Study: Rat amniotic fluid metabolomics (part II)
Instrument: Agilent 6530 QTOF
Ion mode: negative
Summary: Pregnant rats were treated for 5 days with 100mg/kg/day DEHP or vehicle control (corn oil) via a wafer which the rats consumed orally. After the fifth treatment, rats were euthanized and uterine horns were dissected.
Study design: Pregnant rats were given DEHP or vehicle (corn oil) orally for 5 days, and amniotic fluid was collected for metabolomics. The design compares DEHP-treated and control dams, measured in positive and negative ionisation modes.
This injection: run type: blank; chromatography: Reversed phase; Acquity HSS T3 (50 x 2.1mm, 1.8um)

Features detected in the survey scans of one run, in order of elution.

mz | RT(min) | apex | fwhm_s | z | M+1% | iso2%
581.436 | 22.83 | 2.8e3 | 4 | - | - | -
811.672 | 22.83 | 2.6e3 | 3 | - | - | -
488.158 | 22.83 | 2.5e3 | 4 | - | - | -
110.976 | 22.83 | 2.5e3 | 4 | - | - | -
380.273 | 22.83 | 2.3e3 | 8 | - | - | -
283.264 | 22.83 | 2.2e3 | 7 | - | - | -
851.598 | 22.83 | 2.2e3 | 4 | 1 | 50 | -
281.247 | 22.83 | 2.1e3 | 3 | - | - | -
378.133 | 22.83 | 2.0e3 | 3 | - | - | -
508.374 | 22.83 | 1.9e3 | 5 | - | - | -
470.110 | 22.83 | 1.9e3 | 4 | - | - | -
546.425 | 22.83 | 1.9e3 | 3 | - | - | -
831.593 | 22.83 | 1.8e3 | 3 | 1 | 71 | -
423.149 | 22.83 | 1.6e3 | 3 | - | - | -
759.515 | 22.83 | 1.6e3 | 3 | - | - | -
351.230 | 22.83 | 1.5e3 | 5 | - | - | -
515.372 | 22.83 | 1.0e4 | 5 | 1 | 39 | -
483.323 | 22.83 | 8.8e3 | 4 | - | - | -
418.072 | 22.83 | 7.4e3 | 3 | 1 | 23 | 34
490.360 | 22.83 | 7.2e3 | 7 | - | - | -
193.857 | 22.83 | 6.7e3 | 4 | - | - | -
102.934 | 22.83 | 5.3e3 | 12 | - | - | -
424.149 | 22.83 | 4.4e3 | 4 | 1 | 37 | 48
372.140 | 22.83 | 4.1e3 | 3 | - | - | -
418.152 | 22.83 | 3.8e3 | 4 | 1 | 27 | 50
242.176 | 22.83 | 3.5e3 | 3 | - | - | -
531.363 | 22.83 | 3.4e3 | 4 | 1 | 50 | -
499.378 | 22.83 | 3.3e3 | 3 | - | - | -
726.392 | 22.83 | 2.9e3 | 4 | - | - | -
99.926 | 22.83 | 2.7e3 | 10 | - | - | -
504.170 | 22.83 | 2.6e3 | 4 | - | - | -
269.248 | 22.83 | 2.5e3 | 2 | - | - | -
625.462 | 22.83 | 2.5e3 | 3 | - | - | -
371.156 | 22.83 | 2.1e3 | 4 | - | - | -
669.431 | 22.83 | 2.0e3 | 3 | - | - | -
597.496 | 22.83 | 2.0e3 | 5 | - | - | -
548.284 | 22.83 | 1.8e3 | 3 | - | - | -
572.259 | 22.83 | 1.7e3 | 5 | - | - | -
473.255 | 22.83 | 1.7e3 | 5 | - | - | -
434.138 | 22.83 | 1.7e3 | 2 | - | - | -
722.442 | 22.83 | 1.6e3 | 3 | - | - | -
631.456 | 22.83 | 1.6e3 | 6 | - | - | -
550.422 | 22.83 | 1.5e3 | 4 | - | - | -
617.460 | 22.83 | 1.5e3 | 4 | - | - | -
527.341 | 22.83 | 1.5e3 | 4 | - | - | -
506.342 | 22.83 | 1.4e3 | 4 | - | - | -
98.939 | 22.84 | 8.6e3 | 12 | - | - | -
503.350 | 22.84 | 6.9e3 | 6 | 1 | 39 | 56
115.921 | 22.84 | 4.4e3 | 5 | - | - | -
482.321 | 22.84 | 4.4e3 | 4 | - | - | -
354.159 | 22.84 | 2.5e3 | 3 | - | - | -
188.903 | 22.84 | 2.3e3 | 4 | - | - | -
728.389 | 22.84 | 2.0e3 | 4 | 1 | 53 | -
508.124 | 22.84 | 1.9e3 | 10 | - | - | -
588.276 | 22.84 | 1.9e3 | 7 | - | - | -
600.315 | 22.84 | 1.7e3 | 2 | - | - | -
658.337 | 22.84 | 1.5e3 | 6 | - | - | -
567.298 | 22.85 | 7.7e3 | 3 | - | - | -
136.892 | 22.85 | 5.5e3 | 21 | - | - | -
550.301 | 22.85 | 4.3e3 | 4 | - | - | -
153.868 | 22.85 | 4.2e3 | 7 | - | - | -
586.275 | 22.85 | 3.9e3 | 3 | - | - | -
155.866 | 22.85 | 3.4e3 | 7 | - | - | -
547.280 | 22.85 | 2.3e3 | 7 | - | - | -
464.182 | 22.85 | 2.2e3 | 17 | - | - | -
506.132 | 22.85 | 1.9e3 | 6 | - | - | -
445.208 | 22.85 | 1.8e3 | 2 | - | - | -
591.302 | 22.85 | 1.5e3 | 10 | - | - | -
589.284 | 22.86 | 2.4e3 | 5 | - | - | -
383.109 | 22.87 | 1.5e3 | 4 | - | - | -
691.392 | 22.88 | 9.1e3 | 2 | - | - | -
693.403 | 22.88 | 4.4e3 | 4 | 1 | 54 | -
673.386 | 22.88 | 2.4e3 | 3 | - | - | -
676.404 | 22.88 | 1.4e3 | 3 | - | - | -
674.388 | 22.89 | 3.2e3 | 5 | - | - | -
503.177 | 22.89 | 1.7e3 | 9 | - | - | -
426.172 | 22.90 | 9.3e3 | 5 | 1 | 34 | 12
191.860 | 22.90 | 7.7e3 | 4 | - | - | -
533.389 | 22.90 | 7.0e3 | 5 | 1 | 48 | -
413.360 | 22.90 | 6.2e3 | 3 | - | - | -
535.402 | 22.90 | 5.8e3 | 4 | - | - | -
118.927 | 22.90 | 5.1e3 | 4 | - | - | -
611.479 | 22.90 | 5.0e3 | 3 | - | - | -
439.347 | 22.90 | 4.0e3 | 4 | - | - | -
655.411 | 22.90 | 3.7e3 | 5 | - | - | -
446.085 | 22.90 | 3.5e3 | 3 | - | - | -
443.321 | 22.90 | 3.3e3 | 5 | - | - | -
407.343 | 22.90 | 3.1e3 | 4 | - | - | -
710.457 | 22.90 | 2.9e3 | 4 | - | - | -
657.403 | 22.90 | 2.7e3 | 7 | 1 | 55 | -
929.644 | 22.90 | 2.3e3 | 4 | - | - | -
931.649 | 22.90 | 2.3e3 | 4 | 1 | 62 | -
417.147 | 22.90 | 2.2e3 | 3 | - | - | -
911.660 | 22.90 | 2.1e3 | 4 | 1 | 57 | 65
901.682 | 22.91 | 1.1e4 | 3 | 1 | 60 | 59
442.095 | 22.91 | 1.0e4 | 4 | 1 | 26 | 94
117.929 | 22.91 | 1.0e4 | 3 | - | - | -
193.857 | 22.91 | 8.4e3 | 3 | - | - | -
523.434 | 22.91 | 7.2e3 | 4 | 1 | 35 | -
379.178 | 22.91 | 6.9e3 | 3 | - | - | -
